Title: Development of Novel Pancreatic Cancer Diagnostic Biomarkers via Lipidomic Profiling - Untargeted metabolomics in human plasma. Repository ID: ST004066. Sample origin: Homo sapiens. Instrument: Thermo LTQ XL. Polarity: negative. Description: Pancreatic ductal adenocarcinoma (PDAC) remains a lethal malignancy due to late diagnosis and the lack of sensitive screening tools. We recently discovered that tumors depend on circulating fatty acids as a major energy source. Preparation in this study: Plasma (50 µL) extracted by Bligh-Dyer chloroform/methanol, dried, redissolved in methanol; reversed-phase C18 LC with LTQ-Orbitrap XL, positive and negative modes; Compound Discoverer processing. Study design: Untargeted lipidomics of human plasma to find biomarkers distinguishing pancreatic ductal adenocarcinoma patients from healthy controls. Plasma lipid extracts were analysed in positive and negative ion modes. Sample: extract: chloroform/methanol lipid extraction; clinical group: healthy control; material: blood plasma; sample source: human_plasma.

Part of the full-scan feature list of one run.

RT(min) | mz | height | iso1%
1.14 | 105.0 | 6.4e5 | -
1.14 | 228.9 | 3.3e5 | -
1.14 | 230.9 | 2.3e5 | -
1.14 | 296.9 | 2.3e5 | -
1.15 | 170.9 | 4.4e5 | -
1.16 | 179.1 | 1.0e6 | -
1.16 | 225.1 | 9.3e5 | -
1.16 | 238.9 | 5.9e5 | -
1.16 | 306.9 | 2.9e5 | -
1.16 | 240.9 | 1.9e5 | -
1.20 | 113.0 | 4.0e6 | -
1.20 | 181.0 | 6.9e5 | -
1.20 | 249.0 | 6.7e5 | -
1.20 | 157.0 | 4.4e5 | -
1.20 | 89.0 | 4.2e5 | -
1.20 | 129.0 | 2.8e5 | -
1.20 | 316.9 | 2.5e5 | -
1.27 | 307.0 | 1.6e6 | 13
1.27 | 147.0 | 4.1e5 | -
1.30 | 150.9 | 3.0e5 | -
1.30 | 152.9 | 3.0e5 | -
1.30 | 210.8 | 1.7e5 | -
1.30 | 268.8 | 1.6e5 | -
1.34 | 129.1 | 2.2e5 | -
1.36 | 323.0 | 2.8e5 | -
1.39 | 250.1 | 9.0e5 | -
1.39 | 160.8 | 6.5e5 | -
1.39 | 162.8 | 5.9e5 | -
1.39 | 164.8 | 1.8e5 | -
1.40 | 199.8 | 1.8e5 | -
1.43 | 197.8 | 3.5e5 | -
1.43 | 195.8 | 2.8e5 | -
1.44 | 154.9 | 1.1e5 | -
1.50 | 255.8 | 1.8e5 | -
1.50 | 257.8 | 1.5e5 | -
1.51 | 137.0 | 3.2e5 | -
1.61 | 307.0 | 2.7e6 | 15
1.61 | 229.1 | 1.2e5 | -
1.69 | 420.2 | 6.7e6 | 23
1.69 | 410.2 | 3.0e6 | 21
1.69 | 91.0 | 1.1e6 | -
1.69 | 437.2 | 1.7e5 | -
1.70 | 374.2 | 7.4e5 | 24
1.78 | 89.0 | 1.0e5 | -
1.87 | 206.0 | 1.3e5 | -
1.92 | 205.0 | 1.7e6 | -
1.92 | 91.0 | 1.0e6 | -
1.92 | 164.9 | 2.3e5 | -
1.92 | 105.0 | 2.3e5 | -
1.92 | 161.0 | 1.7e5 | -
1.92 | 170.9 | 1.5e5 | -
1.92 | 238.9 | 1.2e5 | -
1.93 | 169.0 | 9.8e4 | -
1.98 | 213.0 | 2.2e5 | -
1.98 | 89.0 | 1.2e5 | -
1.99 | 159.0 | 7.4e4 | -
2.02 | 293.2 | 6.1e5 | 17
2.03 | 191.1 | 5.5e5 | -
2.07 | 232.9 | 7.4e4 | -
2.19 | 261.0 | 4.9e6 | 14
2.19 | 263.0 | 1.5e6 | 15
2.19 | 329.0 | 2.9e5 | -
2.19 | 319.0 | 2.7e5 | -
2.20 | 321.0 | 1.5e5 | -
2.22 | 219.0 | 8.4e4 | -
2.23 | 91.0 | 8.8e5 | -
2.23 | 217.1 | 2.6e5 | -
2.27 | 89.0 | 1.0e5 | -
2.28 | 94.9 | 9.0e4 | -
2.32 | 420.2 | 7.0e4 | -
2.37 | 238.9 | 1.3e5 | -
2.43 | 89.0 | 1.0e5 | -
2.43 | 97.0 | 6.7e4 | -
2.46 | 113.0 | 1.6e6 | -
2.46 | 91.0 | 5.4e5 | -
2.46 | 175.0 | 4.0e5 | -
2.46 | 448.3 | 2.2e5 | -
2.46 | 141.0 | 8.8e4 | -
2.46 | 232.9 | 6.7e4 | -
2.47 | 242.9 | 1.8e5 | -
2.47 | 159.0 | 1.1e5 | -
2.64 | 130.0 | 6.5e4 | -
2.64 | 297.2 | 5.6e4 | -
2.65 | 233.1 | 2.9e5 | -
2.65 | 265.1 | 2.4e5 | -
2.68 | 233.2 | 2.3e5 | -
2.68 | 227.0 | 6.3e4 | -
2.74 | 277.1 | 5.7e4 | -
2.77 | 311.0 | 5.0e4 | -
2.79 | 91.0 | 7.6e5 | -
2.79 | 249.0 | 2.6e5 | -
2.79 | 187.1 | 6.4e4 | -
2.88 | 311.1 | 1.1e5 | -
2.90 | 239.0 | 6.2e4 | -
2.91 | 316.9 | 6.4e4 | -
2.91 | 321.2 | 5.8e4 | -
2.96 | 311.2 | 1.9e5 | -
3.09 | 391.3 | 5.8e6 | 26
3.09 | 427.3 | 8.1e5 | 22
3.09 | 459.3 | 4.0e5 | 24
3.09 | 429.3 | 2.6e5 | -
3.09 | 449.3 | 1.6e5 | -
3.09 | 454.3 | 1.0e5 | -
3.21 | 250.1 | 9.4e5 | 14
3.21 | 91.0 | 8.2e5 | -
3.21 | 325.2 | 4.4e5 | 16
3.21 | 181.0 | 3.5e5 | -
3.21 | 293.2 | 3.1e5 | -
3.21 | 242.9 | 1.3e5 | -
3.21 | 105.0 | 1.2e5 | -
3.21 | 238.9 | 1.1e5 | -
3.21 | 159.0 | 8.9e4 | -
3.21 | 170.9 | 8.7e4 | -
3.21 | 164.9 | 7.1e4 | -
3.26 | 187.1 | 5.3e4 | -
3.30 | 316.9 | 9.1e4 | -
3.30 | 229.2 | 7.5e4 | -
3.32 | 323.2 | 7.1e5 | -
3.32 | 277.2 | 2.0e5 | -
3.32 | 315.1 | 1.1e5 | -
3.33 | 313.1 | 3.0e5 | -
3.35 | 297.2 | 6.0e4 | -
3.43 | 339.2 | 2.0e5 | -
3.46 | 243.2 | 7.2e4 | -
3.47 | 170.9 | 5.2e4 | -
3.50 | 512.3 | 2.5e5 | 22
3.55 | 586.3 | 6.7e4 | -
3.55 | 201.1 | 5.8e4 | -
3.56 | 91.0 | 3.7e5 | -
3.56 | 257.2 | 1.1e5 | -
3.56 | 271.2 | 1.0e5 | -
3.56 | 130.0 | 6.2e4 | -
3.66 | 538.3 | 5.2e5 | 27
3.68 | 473.3 | 7.8e5 | 30
3.69 | 297.2 | 7.4e4 | -
3.73 | 249.1 | 1.9e5 | -
3.78 | 612.3 | 8.9e4 | -
3.80 | 588.3 | 2.5e5 | 32
3.80 | 524.3 | 2.4e5 | 29
3.80 | 201.1 | 5.2e4 | -
3.80 | 159.1 | 4.9e4 | -
3.81 | 285.2 | 1.3e5 | -
3.81 | 187.1 | 7.2e4 | -
3.81 | 145.1 | 6.1e4 | -
3.82 | 500.3 | 1.8e5 | -
3.82 | 243.2 | 5.6e4 | -
3.83 | 564.3 | 1.0e6 | 30
3.83 | 554.3 | 7.3e4 | -
3.83 | 632.3 | 5.9e4 | -
3.86 | 476.3 | 3.0e5 | 25
3.93 | 379.2 | 3.2e5 | -
3.93 | 333.2 | 8.5e4 | -
3.93 | 369.2 | 8.4e4 | -
3.97 | 249.0 | 1.0e5 | -
3.97 | 103.0 | 9.6e4 | -
3.98 | 590.3 | 9.4e4 | -
3.99 | 566.3 | 6.0e4 | -
4.06 | 540.3 | 3.1e6 | 27
4.07 | 452.3 | 2.4e5 | 23
4.07 | 530.3 | 1.3e5 | -
4.09 | 608.3 | 7.8e4 | -
4.10 | 339.2 | 5.0e5 | 26
4.12 | 297.2 | 8.0e4 | -
4.13 | 159.1 | 4.8e4 | -
4.14 | 566.3 | 7.2e5 | 29
4.14 | 478.3 | 1.1e5 | -
4.16 | 634.3 | 5.3e4 | -
4.17 | 187.1 | 6.8e4 | -
4.18 | 271.2 | 3.4e5 | -
4.26 | 524.3 | 8.2e4 | -
4.27 | 105.0 | 4.8e4 | -
4.27 | 229.2 | 4.8e4 | -
4.28 | 297.2 | 4.8e4 | -
4.32 | 465.3 | 1.2e5 | -
4.32 | 175.0 | 6.7e4 | -
4.32 | 130.0 | 5.4e4 | -
4.33 | 316.9 | 8.6e4 | -
4.33 | 238.9 | 5.1e4 | -
4.37 | 327.2 | 4.6e5 | 26
4.37 | 363.2 | 8.5e4 | -
4.37 | 395.2 | 6.5e4 | -
4.38 | 735.6 | 8.8e4 | -
4.40 | 103.0 | 1.4e5 | -
4.40 | 669.6 | 6.0e4 | -
4.40 | 201.1 | 5.3e4 | -
4.41 | 479.4 | 1.4e5 | -
4.43 | 303.2 | 1.2e5 | -
4.45 | 249.0 | 2.3e5 | -
4.45 | 659.5 | 1.7e5 | 40
4.45 | 341.3 | 1.1e5 | -
4.46 | 349.3 | 3.2e5 | -
4.46 | 351.3 | 9.1e4 | -
4.47 | 181.0 | 2.3e5 | -
4.47 | 396.2 | 1.0e5 | -
4.47 | 359.3 | 7.5e4 | -
4.48 | 313.3 | 1.4e5 | -
4.48 | 734.4 | 6.1e4 | -
4.49 | 299.3 | 1.2e5 | -
4.50 | 279.2 | 2.6e5 | -
4.51 | 229.2 | 5.4e4 | -
